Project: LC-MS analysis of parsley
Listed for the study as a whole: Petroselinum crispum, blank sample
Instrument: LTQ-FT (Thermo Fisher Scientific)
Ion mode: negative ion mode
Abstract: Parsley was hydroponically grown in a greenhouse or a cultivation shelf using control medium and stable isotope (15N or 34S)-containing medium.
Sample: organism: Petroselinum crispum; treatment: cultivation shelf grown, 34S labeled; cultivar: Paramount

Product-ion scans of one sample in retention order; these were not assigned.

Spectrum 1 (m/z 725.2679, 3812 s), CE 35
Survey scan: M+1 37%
[240.0746:8], [351.3846:9], [359.2992:11], [361.1589:9], [369.3055:20], [385.1349:13], [387.1436:15], [403.2175:81], [405.1474:100], [408.2189:14], [431.1985:8], [436.4381:8], [447.2672:31], [449.0504:20], [475.2823:11], [483.3348:9], [508.9780:9], [525.9619:10], [527.2750:9], [544.3786:8], [562.3016:74], [563.3871:33], [607.2256:7], [637.4232:14], [680.3173:50], [681.3557:48], [706.3312:15], [707.3453:27]

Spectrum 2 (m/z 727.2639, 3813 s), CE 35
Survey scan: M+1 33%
[233.0162:5], [325.2712:4], [351.1742:5], [361.1761:10], [362.2342:4], [369.1922:9], [387.1930:15], [405.1940:100], [406.1575:17], [431.1996:6], [449.1785:30], [450.2891:4], [683.2762:22], [684.4395:5], [709.2057:15]

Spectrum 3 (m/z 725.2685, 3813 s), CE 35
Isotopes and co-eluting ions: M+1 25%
[325.3316:10], [351.3704:12], [359.2600:10], [361.1293:11], [369.1545:28], [385.2662:14], [387.0651:16], [403.1866:100], [405.1760:87], [408.2873:10], [431.2255:7], [447.1306:27], [449.3470:22], [483.2156:8], [526.4014:10], [544.3471:8], [559.1965:6], [562.2955:97], [563.2708:30], [588.4114:7], [606.2610:7], [607.4031:6], [662.1292:10], [663.3430:9], [680.2476:40], [681.3787:64], [706.1978:9], [707.3342:21]

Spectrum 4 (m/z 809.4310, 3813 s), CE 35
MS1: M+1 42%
[439.5233:8], [469.4327:5], [471.5157:18], [553.5673:8], [585.5747:20], [603.5491:8], [629.4969:100], [747.5566:5]

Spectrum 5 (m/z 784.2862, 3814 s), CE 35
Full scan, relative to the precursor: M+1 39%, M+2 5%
[254.0502:10], [277.1143:6], [323.3175:8], [341.3132:9], [380.2728:10], [401.1251:8], [408.3243:16], [419.1208:18], [444.3299:24], [452.2934:9], [454.3239:8], [462.3518:7], [470.2786:13], [488.3360:40], [489.3043:8], [505.4316:12], [506.2911:100], [532.3148:7], [619.4210:17], [655.4592:24], [686.3436:12], [722.5436:9], [730.3145:30], [738.7204:7], [740.3527:36], [748.4047:38], [765.7531:23], [766.4424:75]

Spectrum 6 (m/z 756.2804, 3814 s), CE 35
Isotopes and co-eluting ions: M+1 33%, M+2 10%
[308.1057:14], [562.3159:10], [638.3431:100], [738.1703:5]

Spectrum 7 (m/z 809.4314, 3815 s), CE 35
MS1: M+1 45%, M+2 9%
[469.5367:4], [471.5055:20], [553.4781:5], [585.4869:16], [603.5544:12], [629.4610:100]

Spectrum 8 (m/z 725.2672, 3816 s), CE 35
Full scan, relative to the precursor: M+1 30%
[310.9046:10], [351.2358:14], [359.1359:10], [361.1305:11], [369.2354:18], [385.1271:11], [387.2591:25], [403.2162:92], [405.1580:100], [408.1833:25], [429.1765:10], [447.2137:24], [449.2695:45], [483.2639:8], [518.3562:10], [526.3203:19], [544.2031:10], [562.3022:96], [563.3810:31], [587.8906:8], [588.5142:8], [606.2267:16], [662.3058:11], [663.4282:12], [680.3597:89], [681.3598:65], [706.4486:11], [707.2991:32]

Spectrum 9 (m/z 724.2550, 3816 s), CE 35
[346.3076:4], [372.0907:4], [382.1665:5], [390.2160:6], [403.1700:11], [408.1809:35], [410.2510:6], [436.1156:14], [482.3932:4], [518.4655:7], [526.2709:26], [534.3563:6], [544.2126:16], [562.3625:100], [588.3279:8], [606.2964:5], [624.5695:5], [662.2543:13], [679.7449:10], [680.3852:65], [706.1025:17]

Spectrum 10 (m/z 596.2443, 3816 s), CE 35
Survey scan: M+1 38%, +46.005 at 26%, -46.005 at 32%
[240.1458:5], [254.1283:17], [272.1789:53], [284.0052:10], [308.1010:10], [323.1592:100], [358.1486:4], [363.9785:5], [390.3141:21], [420.2785:29], [426.3276:4], [443.9901:5], [452.2076:27], [472.3301:6], [484.2634:7], [498.4806:5], [502.4975:4], [516.3130:9], [520.2680:6], [534.4622:30], [546.2827:9], [552.3271:7], [560.3268:24], [561.1774:5], [563.5596:5], [564.5047:5], [578.2961:43]

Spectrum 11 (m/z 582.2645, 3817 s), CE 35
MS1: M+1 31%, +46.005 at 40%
[254.1169:9], [272.1958:11], [290.1424:7], [308.1583:100], [538.3233:25], [564.1651:6]

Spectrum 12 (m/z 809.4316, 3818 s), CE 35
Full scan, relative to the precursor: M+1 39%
[471.4432:15], [553.4597:7], [585.4713:21], [603.5727:10], [629.5004:100]

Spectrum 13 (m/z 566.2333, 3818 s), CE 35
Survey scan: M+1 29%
[178.9694:6], [211.1071:6], [254.1373:14], [255.1382:12], [272.1223:17], [273.0824:10], [290.2117:5], [308.1121:100], [309.2136:74], [470.9673:8], [521.1722:5], [523.3256:9], [549.2404:9]

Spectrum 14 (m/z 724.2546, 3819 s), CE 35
[382.1720:6], [390.1870:6], [403.3027:9], [408.0883:35], [410.2189:11], [436.4038:5], [451.6893:5], [482.3356:6], [508.2766:4], [518.2064:13], [526.2324:32], [534.3222:14], [544.1970:22], [561.2521:5], [562.2833:100], [588.4124:16], [606.3369:6], [608.2234:5], [620.3997:5], [624.3847:5], [662.1544:15], [679.2025:5], [680.3239:95], [705.3377:9], [706.3602:12]

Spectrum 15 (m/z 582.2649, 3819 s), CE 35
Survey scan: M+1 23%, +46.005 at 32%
[254.1333:10], [272.1703:7], [290.0818:5], [308.1953:100], [520.3456:6], [538.3400:37], [564.5071:5]

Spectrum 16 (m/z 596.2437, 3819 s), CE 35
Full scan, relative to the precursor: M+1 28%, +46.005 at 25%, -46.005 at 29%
[210.1548:5], [240.1694:7], [254.0921:21], [272.1023:46], [279.3382:7], [284.2375:11], [322.0831:11], [323.1649:100], [362.2118:5], [390.3065:27], [419.7256:5], [420.3890:17], [430.8275:7], [452.2540:29], [467.2040:6], [484.4321:16], [502.3156:16], [516.3727:16], [520.3117:6], [528.2215:6], [534.2281:18], [542.3236:6], [546.0959:7], [551.7927:8], [552.4543:5], [560.2543:18], [564.1589:5], [578.2150:47]

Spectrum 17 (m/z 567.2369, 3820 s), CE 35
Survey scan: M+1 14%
[254.0670:13], [255.1488:7], [272.1530:16], [273.1351:6], [290.1797:6], [291.2001:5], [308.1233:100], [309.0993:67], [548.3220:4]

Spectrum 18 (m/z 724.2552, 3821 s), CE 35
[372.3356:7], [382.1394:8], [390.1603:11], [404.2024:7], [407.3326:5], [408.2572:34], [410.1835:7], [447.3307:5], [482.4124:5], [508.4100:10], [518.4731:9], [525.6679:6], [526.3340:25], [534.3671:15], [536.4456:5], [544.1934:24], [560.6923:4], [562.3037:99], [580.2407:5], [588.3959:7], [606.2086:15], [620.2557:9], [644.4922:6], [655.9762:5], [662.3046:19], [679.5197:10], [680.2903:100], [706.3438:9]

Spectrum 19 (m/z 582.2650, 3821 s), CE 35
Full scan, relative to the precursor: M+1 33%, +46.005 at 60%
[254.2270:6], [272.1515:10], [290.1356:8], [308.1039:100], [538.2901:36], [564.2256:5]

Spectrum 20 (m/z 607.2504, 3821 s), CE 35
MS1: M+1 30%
[253.8726:41], [269.1885:91], [270.0733:24], [271.2876:38], [293.1319:23], [361.1954:10], [395.4813:28], [408.4007:11], [421.3226:22], [425.3375:10], [436.1830:17], [443.0455:26], [476.8473:30], [478.4808:15], [492.3961:10], [523.2508:28], [527.1219:32], [529.2815:26], [531.3557:100], [545.2702:25], [547.2631:70], [561.5057:57], [562.5083:11], [563.4969:67], [565.3162:40], [581.6099:11], [588.3896:20], [589.3763:26]

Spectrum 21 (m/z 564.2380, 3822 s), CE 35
[254.0987:9], [269.0872:95], [270.1958:100], [272.0424:27], [306.1408:71], [312.2042:5], [414.1616:8], [432.1902:34], [443.8889:14], [520.0651:11], [528.5739:11], [546.2008:34]

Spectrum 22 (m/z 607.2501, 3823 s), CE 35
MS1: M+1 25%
[178.9326:9], [251.9093:7], [258.0324:9], [269.0383:25], [271.1063:26], [305.0567:10], [308.2655:12], [309.9636:27], [311.2075:7], [313.3260:13], [336.9487:10], [349.0434:10], [401.2990:20], [439.3723:15], [457.5417:11], [475.3155:23], [480.1071:9], [501.3747:9], [503.6845:8], [519.3563:22], [547.3472:22], [561.3417:14], [563.2669:37], [564.1218:13], [565.3111:100], [571.0834:13], [588.2571:8], [589.3100:34]

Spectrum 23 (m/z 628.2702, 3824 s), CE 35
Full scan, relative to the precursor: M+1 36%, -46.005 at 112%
[254.0798:20], [272.1539:53], [323.2292:6], [355.1990:100], [596.2391:9], [609.6849:5], [610.2941:13]

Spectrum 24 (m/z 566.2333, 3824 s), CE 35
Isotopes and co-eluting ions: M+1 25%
[163.0167:6], [179.0104:5], [254.0191:22], [255.1373:18], [272.1642:8], [273.1089:9], [274.0095:7], [290.0753:8], [290.9420:4], [292.0201:4], [295.3589:7], [308.0840:75], [309.1516:88], [310.1859:100], [311.1151:4], [439.4528:5], [521.3502:5], [524.1318:13], [529.8858:5], [550.3271:9]

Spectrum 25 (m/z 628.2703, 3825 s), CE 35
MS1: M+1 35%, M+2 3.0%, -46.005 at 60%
[254.1380:9], [272.1550:42], [355.2326:100], [596.2508:10], [610.1916:15]

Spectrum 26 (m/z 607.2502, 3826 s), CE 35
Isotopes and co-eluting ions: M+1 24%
[254.0623:20], [281.1523:30], [307.1560:23], [401.3395:50], [411.3369:33], [424.4524:17], [427.2180:23], [433.4366:23], [437.2338:21], [461.1439:18], [473.0053:26], [474.3170:57], [501.2338:20], [509.2452:19], [515.6801:64], [520.5050:24], [535.3005:21], [547.2929:87], [548.8897:17], [554.6500:23], [561.3777:32], [563.2926:100], [564.4033:62], [565.2838:67], [584.9115:20], [587.4754:29], [589.2805:96], [590.2896:61]

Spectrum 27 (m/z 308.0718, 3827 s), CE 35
[128.0353:8], [142.9674:7], [162.0239:8], [179.0738:16], [254.1274:84], [272.1545:100], [290.0524:64]

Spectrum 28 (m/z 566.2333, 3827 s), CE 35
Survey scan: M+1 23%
[179.8969:6], [209.8751:4], [244.1067:5], [254.1490:14], [255.1431:12], [256.2559:5], [272.2775:14], [273.1826:18], [274.2240:9], [305.9719:5], [308.0729:82], [309.1313:100], [310.1720:53], [418.3005:6], [522.5179:6], [524.1660:13], [540.1115:4], [550.0534:9]

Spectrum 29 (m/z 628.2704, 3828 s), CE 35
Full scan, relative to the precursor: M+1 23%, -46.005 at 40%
[254.1517:11], [272.0913:49], [323.1930:5], [355.2422:100], [596.2763:11], [610.2556:11]

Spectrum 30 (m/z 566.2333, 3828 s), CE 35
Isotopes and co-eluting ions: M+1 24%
[254.1968:7], [255.2383:13], [272.2148:19], [273.1605:13], [290.1285:8], [308.1706:81], [309.1692:100], [310.1442:95], [522.3870:7], [524.5816:10], [532.2650:5], [541.0833:4], [550.0786:10]

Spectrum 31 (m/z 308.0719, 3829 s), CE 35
[128.0392:9], [143.0264:9], [162.0209:10], [179.0151:19], [210.1273:6], [254.0862:99], [272.1357:100], [290.0543:69]

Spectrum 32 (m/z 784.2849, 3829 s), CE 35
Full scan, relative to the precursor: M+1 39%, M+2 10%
[277.1212:5], [426.1627:6], [444.3686:8], [457.2042:6], [488.2194:16], [506.2140:27], [532.4031:37], [550.4230:8], [601.4918:7], [619.4341:14], [655.2963:17], [704.3715:7], [712.3380:7], [730.4036:25], [740.3207:8], [748.4321:27], [766.3474:100]

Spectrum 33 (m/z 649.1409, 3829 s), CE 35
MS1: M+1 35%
[209.1065:6], [344.2488:7], [384.4064:5], [412.3794:5], [487.5112:6], [533.6201:5], [557.3535:5], [577.3599:5], [603.2349:6], [605.3109:100], [607.2200:7], [631.4063:5]

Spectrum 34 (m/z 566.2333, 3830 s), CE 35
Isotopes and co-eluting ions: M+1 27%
[254.0608:10], [272.1904:10], [290.1089:5], [308.1140:100]

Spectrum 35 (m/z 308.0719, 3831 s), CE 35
[127.9989:9], [143.0597:8], [161.9832:9], [179.0270:16], [210.0943:5], [254.1489:76], [272.1741:100], [290.1396:62]

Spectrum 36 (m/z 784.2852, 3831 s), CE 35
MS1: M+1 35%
[383.1803:7], [409.4497:6], [433.1602:8], [434.3304:7], [453.9579:18], [457.4938:6], [488.2422:16], [489.2604:33], [506.1318:22], [507.3071:24], [508.3008:7], [532.2526:19], [533.3268:56], [549.9821:11], [551.2142:15], [569.1129:6], [601.9281:6], [620.3540:19], [655.4123:14], [687.2354:8], [713.2271:13], [723.4614:7], [730.1837:5], [731.3422:38], [748.4396:39], [749.3546:37], [766.6038:63], [767.4191:100]

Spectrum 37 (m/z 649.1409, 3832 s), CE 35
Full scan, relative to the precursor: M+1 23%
[355.3129:5], [446.4830:5], [605.1653:100], [606.3552:5], [631.1920:10]

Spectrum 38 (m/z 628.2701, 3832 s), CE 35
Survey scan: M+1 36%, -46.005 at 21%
[210.0858:8], [254.1887:11], [272.1747:36], [273.1011:10], [355.3256:100], [356.3207:33], [583.0413:4], [593.3737:4], [596.3532:18], [610.2864:6], [611.4000:6]

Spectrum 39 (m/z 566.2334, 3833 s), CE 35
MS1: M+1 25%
[254.1107:11], [272.1375:13], [290.0316:6], [308.0884:100]

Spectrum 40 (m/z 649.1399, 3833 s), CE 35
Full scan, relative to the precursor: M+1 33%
[330.1935:12], [389.2700:9], [450.2990:4], [487.4396:4], [501.7349:5], [518.8231:8], [569.1364:6], [572.5477:5], [575.8927:5], [586.2386:4], [601.9971:6], [605.2097:100], [627.6174:11], [629.3057:8], [630.0939:5], [631.2846:22]

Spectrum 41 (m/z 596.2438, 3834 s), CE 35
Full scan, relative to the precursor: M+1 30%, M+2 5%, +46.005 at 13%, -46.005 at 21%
[178.8859:7], [203.1928:4], [210.1375:13], [253.9525:46], [255.0938:8], [272.1777:100], [273.1783:23], [307.9792:5], [323.2044:87], [324.1740:40], [324.9898:6], [356.3895:5], [390.1790:8], [401.3934:5], [467.1123:16], [516.2684:7], [534.3019:5], [551.2485:9], [552.4852:12], [553.4730:8], [557.4017:6], [563.7285:8], [565.2912:11], [578.1715:55], [579.1954:21]

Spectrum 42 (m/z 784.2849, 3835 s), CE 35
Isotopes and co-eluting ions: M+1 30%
[254.2410:5], [408.4279:5], [453.1400:6], [488.1863:14], [489.3010:13], [506.3252:15], [507.4688:18], [532.3185:6], [533.1913:14], [591.1948:5], [602.0362:5], [619.6859:5], [620.3020:9], [655.7950:10], [656.4821:8], [687.4490:7], [731.4843:26], [741.4098:14], [749.1419:49], [766.4528:20], [767.4197:100]

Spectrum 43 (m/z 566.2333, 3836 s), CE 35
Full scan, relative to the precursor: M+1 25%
[179.0616:4], [254.1281:14], [272.1942:15], [290.0858:6], [308.0908:100], [548.3582:7]

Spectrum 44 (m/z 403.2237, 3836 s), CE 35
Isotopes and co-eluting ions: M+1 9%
[148.1303:5], [167.1786:7], [188.2392:18], [191.0861:100], [205.1105:10], [231.1457:25], [233.2860:6], [240.1553:4], [247.2082:5], [257.0916:5], [260.0567:4], [274.1603:22], [276.2220:9], [316.2550:6], [339.3375:18], [341.3865:32], [347.2861:6], [357.2046:17], [359.3173:66], [385.2951:17]

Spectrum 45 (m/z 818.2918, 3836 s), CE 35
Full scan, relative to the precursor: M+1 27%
[288.0784:5], [356.3624:6], [374.9441:4], [411.2136:6], [452.1492:9], [470.2314:21], [487.5743:4], [488.2254:12], [506.2229:33], [522.2476:13], [540.1382:100], [542.1815:17], [666.1891:9], [714.9208:5], [782.3405:7], [800.3276:71]

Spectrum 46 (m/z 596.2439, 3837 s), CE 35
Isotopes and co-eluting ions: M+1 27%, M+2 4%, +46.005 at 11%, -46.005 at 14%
[170.9194:5], [179.0577:20], [210.2125:9], [211.0816:5], [253.0228:8], [254.0182:34], [255.0132:19], [272.1526:90], [273.1746:29], [308.2915:15], [323.2764:100], [324.2363:33], [355.2883:6], [356.4193:6], [405.4591:7], [421.2128:5], [485.5785:9], [502.3102:6], [523.8417:8], [525.4076:5], [534.2590:6], [551.0990:5], [553.3853:6], [559.1284:5], [565.3128:24], [574.7672:19], [578.0437:39], [579.2015:51]

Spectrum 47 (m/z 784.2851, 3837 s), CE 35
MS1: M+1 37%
[419.2252:17], [451.9455:7], [454.3215:12], [470.5750:7], [488.2949:14], [489.3041:23], [506.2980:55], [507.2865:26], [508.0857:9], [532.1176:24], [533.2814:33], [550.2952:8], [551.3480:12], [593.7762:7], [601.2360:7], [619.4800:7], [620.4008:17], [655.2330:16], [656.3644:26], [686.5109:7], [730.5258:36], [731.3429:29], [739.4648:12], [741.4896:8], [748.5579:25], [749.3630:35], [766.2721:71], [767.4152:100]

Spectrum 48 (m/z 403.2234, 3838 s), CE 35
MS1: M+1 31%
[167.0203:11], [188.1855:12], [191.0976:100], [201.2111:4], [205.1716:9], [231.1770:29], [247.2107:6], [257.2899:6], [274.2914:21], [276.2683:9], [298.3092:10], [316.2983:4], [339.2714:6], [341.3409:37], [347.4031:6], [357.2737:20], [359.2874:65], [367.2447:5], [385.2445:18]

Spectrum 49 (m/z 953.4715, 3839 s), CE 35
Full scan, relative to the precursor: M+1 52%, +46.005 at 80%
[477.5316:8], [521.3985:27], [549.4487:8], [593.3755:15], [891.5225:13], [909.4927:100], [935.4724:20]

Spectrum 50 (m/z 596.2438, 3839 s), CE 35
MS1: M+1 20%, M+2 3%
[252.9201:8], [254.1572:49], [255.1721:8], [272.2004:83], [273.1544:19], [323.1898:100], [324.2514:74], [338.9567:8], [341.3362:7], [353.4071:8], [398.3666:8], [400.1907:6], [449.4168:11], [492.4803:8], [501.1383:9], [529.7482:6], [535.1166:6], [536.5455:10], [550.4639:8], [551.1700:13], [554.1598:10], [557.0275:6], [560.5549:10], [565.1357:29], [575.1390:7], [577.6247:13], [578.6249:18], [579.3318:55]

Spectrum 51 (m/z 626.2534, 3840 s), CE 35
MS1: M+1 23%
[254.1291:8], [272.1240:11], [290.2886:5], [306.0121:5], [308.2133:100], [353.2863:4], [563.2681:21], [564.3412:7], [580.7256:4], [608.2006:34]
